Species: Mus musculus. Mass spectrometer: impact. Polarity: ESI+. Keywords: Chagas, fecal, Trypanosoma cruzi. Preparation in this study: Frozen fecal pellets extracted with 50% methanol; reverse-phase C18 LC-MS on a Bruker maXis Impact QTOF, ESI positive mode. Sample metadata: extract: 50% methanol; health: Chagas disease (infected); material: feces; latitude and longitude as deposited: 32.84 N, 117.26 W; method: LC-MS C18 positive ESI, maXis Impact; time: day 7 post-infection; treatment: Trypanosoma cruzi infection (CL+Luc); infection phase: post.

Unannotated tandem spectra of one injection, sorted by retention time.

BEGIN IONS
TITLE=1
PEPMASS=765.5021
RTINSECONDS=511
765.499 100
763.542 1
754.473 1
753.465 2
737.503 1
696.427 2
695.416 2
679.461 1
638.377 1
637.376 2
580.338 1
579.335 2
521.295 2
505.338 2
464.262 1
463.251 2
447.297 4
405.212 3
389.255 3
371.244 1
347.167 2
331.213 1
313.201 2
233.177 4
215.148 2
186.128 4
175.136 7
157.126 2
157.106 2
131.075 1
117.094 8
115.080 2
108.091 1
103.043 2
101.101 1
99.083 2
END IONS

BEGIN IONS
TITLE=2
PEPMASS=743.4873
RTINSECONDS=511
743.487 100
741.455 1
714.492 1
710.441 2
709.437 3
651.396 3
593.353 2
563.380 1
535.311 2
505.334 2
478.273 1
477.265 1
447.296 3
419.225 2
389.251 2
371.244 1
361.187 1
331.211 1
313.200 2
255.158 1
233.178 3
215.148 1
205.110 1
186.128 4
175.137 5
157.126 2
157.107 2
147.070 1
117.095 7
115.080 2
103.040 1
99.084 2
81.036 1
END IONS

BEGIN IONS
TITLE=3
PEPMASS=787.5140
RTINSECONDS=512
787.513 100
740.447 1
739.443 3
682.402 2
681.409 4
679.455 1
623.373 2
593.382 1
565.319 3
563.379 2
507.281 2
505.332 3
449.241 3
447.291 3
391.198 2
389.255 4
371.244 2
333.157 2
331.214 1
313.203 2
233.178 4
186.128 5
175.135 8
158.079 1
157.126 4
157.107 3
133.090 1
131.073 2
117.095 11
115.080 2
103.042 2
101.099 1
99.084 3
87.048 2
END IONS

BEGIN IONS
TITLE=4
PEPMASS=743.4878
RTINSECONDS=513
743.486 100
714.489 1
710.441 1
709.438 3
683.454 1
679.461 1
651.395 3
593.357 3
563.375 1
535.312 2
505.333 3
477.271 3
448.293 1
447.297 3
429.286 1
419.228 3
389.253 4
371.245 1
361.188 1
331.216 2
313.202 2
233.179 3
215.149 1
205.110 2
186.128 4
175.136 5
157.123 2
157.109 2
131.075 1
117.095 5
115.079 1
103.044 1
99.086 2
87.048 1
END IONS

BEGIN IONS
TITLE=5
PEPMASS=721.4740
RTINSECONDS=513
721.474 100
719.458 2
719.124 1
718.789 1
718.453 4
718.124 1
692.971 1
692.473 1
685.461 1
665.414 2
608.365 1
607.371 3
564.383 1
549.328 2
505.329 1
491.287 2
447.291 4
433.242 3
389.254 2
375.204 3
371.241 2
317.158 1
313.206 3
291.221 1
255.158 1
233.179 3
186.127 3
175.138 4
161.083 1
157.111 2
133.092 1
117.096 7
115.080 1
103.042 3
99.084 1
87.049 1
END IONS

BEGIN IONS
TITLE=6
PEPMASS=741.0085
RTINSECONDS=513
739.455 14
738.493 15
737.997 22
737.495 64
737.006 16
709.437 30
683.786 13
651.398 22
593.355 35
563.373 16
536.318 13
535.307 19
505.332 19
477.269 15
447.295 25
419.229 19
389.255 26
371.241 12
361.182 18
331.211 14
313.203 17
303.139 13
244.170 11
233.178 39
215.148 11
205.110 17
186.129 22
175.137 76
157.124 24
157.110 23
147.070 13
117.095 100
115.079 17
108.091 13
103.043 36
99.085 26
END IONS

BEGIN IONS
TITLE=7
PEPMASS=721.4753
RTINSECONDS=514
721.474 100
719.519 1
719.451 1
718.789 1
718.442 2
692.473 1
679.471 1
666.411 1
665.409 3
607.365 2
563.375 1
549.326 2
505.334 1
491.283 2
448.297 1
447.296 2
434.247 1
433.246 2
389.255 3
375.198 3
331.214 1
313.199 2
284.166 1
233.179 3
186.129 3
179.103 1
175.137 5
161.086 1
157.127 2
157.108 2
133.091 1
117.095 7
115.079 3
103.043 3
99.084 3
87.048 2
END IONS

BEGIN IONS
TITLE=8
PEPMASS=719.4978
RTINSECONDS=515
717.445 23
716.436 17
692.478 20
665.410 24
664.112 16
658.774 20
621.419 18
607.371 38
549.328 31
505.337 28
491.285 30
447.298 28
433.242 31
389.256 50
375.196 30
331.215 26
313.205 34
308.301 18
291.218 15
233.177 55
186.127 26
179.102 14
175.136 59
161.087 16
157.127 44
157.105 18
118.098 16
117.095 100
115.079 25
103.044 40
99.084 33
97.070 17
87.049 18
81.037 14
END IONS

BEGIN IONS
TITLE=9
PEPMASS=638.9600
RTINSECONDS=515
637.419 10
636.750 15
636.692 4
636.415 21
636.083 65
635.749 100
635.413 70
621.418 8
580.727 5
564.383 5
563.377 11
506.342 6
505.338 15
447.298 23
390.260 6
389.251 23
331.212 12
313.198 6
233.178 7
186.125 4
177.112 5
175.137 18
173.087 4
157.125 5
157.106 9
133.088 4
117.095 24
103.042 5
99.085 7
87.050 6
END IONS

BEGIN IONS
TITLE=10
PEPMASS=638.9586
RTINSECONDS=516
637.434 7
637.085 4
636.753 7
636.416 32
636.084 85
635.749 100
635.415 71
621.418 8
620.743 5
603.405 4
581.057 7
563.377 12
505.335 10
447.297 19
403.231 6
390.263 6
389.253 16
371.239 6
331.213 7
313.198 7
255.162 6
233.181 6
186.126 7
177.117 5
175.137 20
157.106 6
133.088 5
117.095 21
115.080 5
99.084 8
END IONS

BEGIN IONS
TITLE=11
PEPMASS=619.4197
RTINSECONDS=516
616.397 36
616.066 33
600.381 36
597.341 46
563.380 53
542.834 35
539.304 31
505.333 42
481.265 31
455.275 31
447.295 96
397.232 33
389.250 89
331.213 55
313.201 61
291.224 32
233.178 49
177.118 37
175.136 97
157.127 63
133.090 78
117.095 100
115.079 48
99.085 71
87.048 56
81.034 43
END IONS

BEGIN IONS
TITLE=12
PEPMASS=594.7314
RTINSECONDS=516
592.720 10
592.388 27
592.056 62
591.721 100
591.381 66
581.313 22
564.378 10
563.370 9
534.319 15
523.276 15
505.347 13
505.309 10
476.275 9
465.231 13
447.295 37
407.187 23
389.256 33
389.223 12
371.242 11
331.210 14
313.205 16
255.162 9
233.175 9
175.137 22
133.089 12
117.095 30
115.078 17
103.044 17
99.085 11
END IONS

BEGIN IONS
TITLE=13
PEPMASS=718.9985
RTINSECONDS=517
717.446 29
717.100 23
716.769 24
716.435 18
715.985 25
715.483 98
715.382 15
699.119 17
698.794 19
665.411 43
659.443 14
659.103 28
658.775 24
607.361 29
549.328 24
505.326 19
491.284 18
447.295 30
433.245 34
389.262 23
375.202 35
331.215 18
317.158 14
313.200 17
255.161 27
233.179 51
186.130 38
177.121 19
175.137 65
157.126 47
157.105 17
117.094 100
115.079 28
108.090 26
99.084 30
87.049 27
END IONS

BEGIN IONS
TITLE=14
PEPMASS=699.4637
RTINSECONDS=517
699.463 100
697.752 1
697.427 3
697.078 1
679.426 3
671.462 1
670.965 2
670.461 3
644.111 1
639.763 2
639.435 3
621.387 3
563.342 2
506.313 1
505.301 2
447.290 2
447.264 3
393.212 1
389.249 3
389.219 2
331.209 1
331.176 1
313.207 2
233.179 2
177.116 1
175.138 5
166.093 2
157.125 2
157.108 2
133.090 3
117.095 7
117.060 2
99.085 2
89.065 1
87.050 1
END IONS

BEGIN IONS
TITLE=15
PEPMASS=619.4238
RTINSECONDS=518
617.453 21
617.389 21
616.402 22
616.071 23
597.348 35
571.361 23
563.379 32
545.367 18
539.305 21
513.319 20
505.336 43
495.245 19
484.298 22
481.261 18
447.296 72
390.256 20
389.250 60
371.245 30
331.209 23
313.202 50
175.137 100
157.106 18
133.088 34
117.095 68
115.080 34
99.085 22
87.049 47
END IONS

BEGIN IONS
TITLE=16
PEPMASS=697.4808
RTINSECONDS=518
695.437 13
694.463 16
693.968 14
679.432 28
670.966 21
670.465 25
640.097 18
639.749 13
639.425 21
621.420 17
621.374 26
595.383 15
563.379 13
563.340 24
505.307 27
447.259 46
389.254 60
389.221 26
371.239 18
331.210 25
313.202 17
255.161 18
233.178 34
186.129 16
177.120 13
175.136 65
175.102 19
157.126 30
157.107 16
137.110 14
133.091 23
117.095 100
117.060 14
115.079 31
108.090 14
99.085 24
END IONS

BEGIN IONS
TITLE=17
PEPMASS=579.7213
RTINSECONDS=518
577.719 31
577.383 48
577.281 18
577.047 99
576.830 11
576.711 100
563.375 18
562.038 10
537.293 10
512.312 10
506.334 9
505.336 19
479.244 12
454.266 13
447.299 25
429.285 9
421.212 12
390.256 9
389.255 30
363.168 12
331.211 19
313.200 11
255.157 12
177.118 8
175.136 15
157.127 10
133.091 9
117.096 28
115.078 14
87.048 15
END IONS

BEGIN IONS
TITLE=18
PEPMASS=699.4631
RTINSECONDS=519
699.462 100
697.416 1
697.080 1
696.445 1
680.435 1
679.424 2
671.465 1
670.959 2
670.457 3
644.430 1
640.089 1
639.761 2
639.422 2
622.386 1
621.389 3
563.344 3
506.309 1
505.336 2
505.297 3
447.296 4
447.264 2
389.251 4
371.239 1
331.204 1
331.177 1
313.202 2
233.178 2
177.116 1
176.140 1
175.137 4
157.108 2
117.095 5
117.059 2
115.078 1
99.085 2
87.049 1
END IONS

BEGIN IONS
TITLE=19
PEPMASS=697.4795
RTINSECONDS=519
693.982 15
679.433 34
671.455 14
670.958 41
670.458 39
640.089 18
639.757 20
622.390 16
621.388 38
563.343 41
505.333 36
505.304 22
448.285 15
447.295 65
390.258 14
389.254 33
389.218 36
371.242 14
331.207 14
313.194 26
255.158 14
233.178 39
186.127 17
177.118 19
175.138 63
175.104 28
157.127 33
131.075 15
117.095 100
117.058 29
115.079 20
99.083 24
END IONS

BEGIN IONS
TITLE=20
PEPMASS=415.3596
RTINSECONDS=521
205.124 4
191.110 20
177.094 5
152.081 13
151.079 100
123.084 5
END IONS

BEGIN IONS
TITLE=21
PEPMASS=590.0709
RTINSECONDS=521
587.389 23
587.057 34
568.341 23
567.336 35
563.375 26
505.337 85
469.292 36
451.252 26
447.296 100
429.280 24
393.210 40
389.252 91
371.244 53
331.211 36
313.202 30
233.176 37
186.127 22
177.117 22
175.134 38
157.106 24
133.089 27
117.095 72
103.044 30
99.085 26
89.063 22
87.048 25
END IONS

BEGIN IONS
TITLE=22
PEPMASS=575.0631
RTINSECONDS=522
573.414 25
573.365 23
572.444 19
572.038 22
563.374 43
505.332 52
448.291 21
447.291 100
429.283 18
421.210 18
390.257 21
389.256 80
380.246 20
371.247 20
363.165 30
349.184 28
331.213 27
313.200 69
175.138 50
117.094 89
115.077 19
END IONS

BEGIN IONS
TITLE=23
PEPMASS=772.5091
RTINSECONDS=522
772.508 100
769.488 1
768.479 1
767.473 3
709.437 3
652.397 1
651.394 2
621.425 2
593.351 3
563.371 2
535.311 1
505.339 4
477.270 2
447.296 4
419.229 2
389.250 3
371.244 1
331.210 1
313.201 2
291.221 1
244.169 2
233.176 3
215.151 1
205.109 1
186.128 3
177.120 1
175.136 6
157.126 2
157.108 3
147.069 1
117.095 6
115.078 2
103.043 3
99.084 2
87.048 3
81.035 1
END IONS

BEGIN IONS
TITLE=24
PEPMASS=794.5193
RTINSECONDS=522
794.521 100
792.530 1
792.184 2
791.838 2
791.509 2
754.472 1
753.454 4
696.424 1
695.426 4
637.379 3
621.415 1
579.337 2
563.372 1
545.373 1
521.298 3
505.335 3
463.251 2
447.295 4
405.213 3
389.253 3
347.168 1
331.215 2
313.202 2
244.170 2
233.178 3
215.147 2
186.128 3
175.136 5
157.127 2
157.106 4
117.094 7
115.080 3
103.044 2
99.086 3
87.048 1
81.035 2
END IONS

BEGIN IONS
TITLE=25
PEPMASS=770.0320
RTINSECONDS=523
768.482 14
767.479 36
767.016 19
766.506 26
765.996 13
710.437 14
709.432 27
651.385 24
621.422 11
593.360 24
564.375 12
536.311 11
535.315 21
505.331 17
477.265 21
447.293 26
419.228 27
389.254 34
362.188 10
361.190 16
313.203 21
291.221 12
233.177 41
215.149 23
186.127 32
175.136 61
172.095 11
157.125 33
157.108 36
147.069 11
117.094 100
115.079 23
103.042 22
99.085 30
87.049 12
81.035 11
END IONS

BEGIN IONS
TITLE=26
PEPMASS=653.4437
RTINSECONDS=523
651.432 28
651.071 23
650.736 30
650.420 50
650.086 19
649.922 21
621.421 23
611.364 20
597.311 19
595.736 50
595.405 47
583.333 21
565.364 21
563.371 21
527.329 22
505.329 28
484.289 29
463.286 24
447.293 60
390.220 18
389.253 39
313.203 28
233.179 51
177.116 41
175.138 71
157.127 18
133.091 69
117.094 100
115.079 34
103.045 26
99.084 30
89.064 22
END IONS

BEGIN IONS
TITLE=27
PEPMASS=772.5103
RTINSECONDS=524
772.510 100
768.476 1
767.469 2
743.520 1
709.438 4
679.465 1
652.396 2
651.395 3
621.426 2
603.405 1
593.357 2
563.381 1
535.313 3
505.338 3
496.336 2
477.268 3
448.300 1
447.292 4
419.225 3
389.256 3
371.242 2
361.185 2
331.217 2
313.204 2
273.194 1
233.180 4
215.147 2
186.128 3
175.136 7
172.093 1
157.108 3
131.075 2
117.095 7
115.080 3
103.045 2
99.085 2
END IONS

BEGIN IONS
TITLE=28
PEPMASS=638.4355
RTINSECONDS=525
636.411 39
636.087 46
635.738 36
635.405 87
635.069 25
621.419 29
611.326 22
597.354 21
581.394 23
581.344 23
580.731 36
563.372 50
520.311 25
505.336 54
462.266 22
447.297 52
389.249 52
331.217 31
313.199 54
233.176 29
175.135 65
133.090 53
118.101 21
117.096 100
115.079 26
89.063 37
87.048 22
END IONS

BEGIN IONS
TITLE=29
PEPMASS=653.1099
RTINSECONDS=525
651.422 40
651.075 22
650.761 40
650.428 60
650.086 60
649.751 67
649.428 42
641.377 29
621.425 20
595.728 18
595.402 52
583.334 22
563.382 34
535.346 23
505.342 39
505.295 19
484.287 18
448.302 18
447.292 45
419.240 19
389.257 62
371.246 23
331.212 37
233.179 27
221.143 19
177.116 62
175.135 37
166.092 18
157.127 32
157.108 20
133.089 57
117.095 100
115.080 23
99.084 28
89.065 25
END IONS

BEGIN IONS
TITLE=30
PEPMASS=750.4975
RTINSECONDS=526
750.496 100
748.832 2
748.490 5
748.159 8
747.824 11
747.485 10
747.139 1
723.456 3
721.498 1
693.138 1
688.794 2
688.452 1
665.408 4
621.422 1
607.371 2
563.377 2
549.330 2
505.336 3
491.283 3
447.293 2
433.245 3
390.262 1
389.253 4
375.205 2
331.213 2
313.201 2
233.178 3
186.129 3
175.137 5
157.126 4
157.110 2
117.095 5
115.079 2
103.042 3
99.085 2
87.049 1
END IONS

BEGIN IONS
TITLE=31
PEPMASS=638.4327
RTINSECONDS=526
635.748 32
635.414 47
621.423 27
600.385 20
563.381 25
506.338 22
505.335 63
481.260 18
455.274 20
448.297 18
447.297 73
426.254 24
389.250 49
371.243 19
331.212 33
313.201 31
233.179 30
177.115 28
175.135 62
166.095 23
157.127 31
157.106 24
133.090 43
117.095 100
115.080 37
99.085 27
END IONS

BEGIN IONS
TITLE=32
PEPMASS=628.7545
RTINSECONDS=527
626.753 12
626.415 36
626.082 49
625.745 100
625.409 87
571.056 5
570.726 7
563.379 4
505.335 6
447.294 11
389.249 8
331.211 7
313.202 5
233.177 5
175.137 8
117.095 13
115.079 8
103.043 5
99.085 4
87.048 4
END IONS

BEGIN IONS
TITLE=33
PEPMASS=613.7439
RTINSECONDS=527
612.075 9
611.739 30
611.400 65
611.069 100
610.733 88
610.384 10
592.366 5
563.374 10
534.324 6
523.276 7
506.344 6
505.340 18
505.293 4
448.295 6
447.295 18
437.233 4
418.244 9
407.187 11
390.253 6
389.254 21
371.244 9
331.212 9
175.136 8
133.089 8
117.095 20
115.080 6
103.044 5
99.084 5
89.062 6
87.049 7
81.035 7
END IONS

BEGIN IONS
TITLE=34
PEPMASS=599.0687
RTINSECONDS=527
597.397 11
597.063 29
596.729 53
596.392 100
596.060 89
595.334 18
563.377 17
541.329 11
512.318 11
506.335 11
505.338 27
483.285 15
479.253 10
454.271 20
447.298 36
425.246 13
421.208 25
389.250 40
371.247 10
363.164 22
331.210 23
313.201 12
233.181 10
175.136 16
157.125 10
133.091 13
117.094 33
115.080 18
103.043 17
99.084 14
89.063 14
END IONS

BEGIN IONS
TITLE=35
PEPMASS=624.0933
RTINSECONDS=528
622.031 66
621.414 68
621.063 37
620.739 48
611.361 42
563.384 59
505.339 80
491.316 30
462.281 29
451.216 28
447.294 100
445.288 24
433.260 27
389.253 85
371.244 43
331.209 31
313.204 34
255.158 25
233.179 42
177.115 25
175.135 89
157.126 39
133.090 51
117.096 99
115.078 27
99.085 46
87.050 25
81.036 25
END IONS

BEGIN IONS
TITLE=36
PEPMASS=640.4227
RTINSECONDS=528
640.421 100
638.722 9
638.385 8
638.066 5
637.930 4
637.697 4
637.413 8
621.421 4
600.390 3
597.348 6
585.730 5
571.359 4
563.378 6
539.304 4
513.316 3
505.338 10
481.263 4
455.276 5
447.298 12
445.276 4
389.253 12
331.211 7
313.203 7
255.159 4
233.180 6
188.106 4
175.136 13
133.090 4
117.095 12
99.085 5
87.048 5
END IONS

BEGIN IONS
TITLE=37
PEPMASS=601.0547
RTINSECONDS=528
601.054 100
599.384 6
595.339 5
581.713 4
570.341 5
563.379 7
545.362 4
537.293 4
512.313 5
506.338 5
505.336 8
483.283 6
479.252 4
454.776 4
454.264 4
448.298 5
447.293 13
421.208 3
396.227 4
389.252 19
372.248 3
371.242 6
364.169 4
363.162 6
331.213 6
313.201 5
255.159 4
233.178 4
175.137 13
117.096 15
115.079 5
103.043 5
99.085 5
END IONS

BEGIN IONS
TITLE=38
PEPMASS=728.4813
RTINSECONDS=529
728.483 100
703.794 2
703.465 2
699.978 2
699.472 2
680.438 1
679.429 4
669.115 1
621.382 2
564.346 1
563.343 3
505.335 3
505.303 3
447.294 4
447.259 3
389.255 3
389.218 3
331.212 2
313.204 1
306.283 5
255.162 2
233.178 3
215.152 1
186.127 3
175.136 4
175.100 1
166.095 1
157.126 2
157.108 2
144.081 1
133.091 2
117.095 6
117.060 2
115.079 1
99.085 2
87.049 2
END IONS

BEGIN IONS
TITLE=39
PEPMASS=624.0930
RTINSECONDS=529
622.034 60
621.413 49
621.074 37
611.370 41
563.373 42
553.322 18
506.345 17
505.334 63
495.285 29
462.288 33
447.295 64
437.232 27
433.263 19
404.239 24
389.253 68
371.241 21
331.215 27
313.202 34
233.177 25
186.128 21
177.116 26
175.137 80
157.127 22
133.091 41
117.095 100
115.079 24
103.042 26
99.084 29
89.063 30
END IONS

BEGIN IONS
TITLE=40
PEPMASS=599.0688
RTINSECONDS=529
597.390 10
597.059 26
596.728 73
596.393 96
596.058 100
595.709 11
595.331 9
563.375 9
537.285 6
512.312 8
506.337 7
505.338 14
503.315 8
479.247 6
447.299 14
421.214 7
393.213 6
390.258 7
389.250 15
371.241 7
363.164 14
331.213 11
313.200 10
233.175 9
175.138 14
157.126 7
157.107 8
117.095 24
115.079 7
99.085 8
87.048 6
END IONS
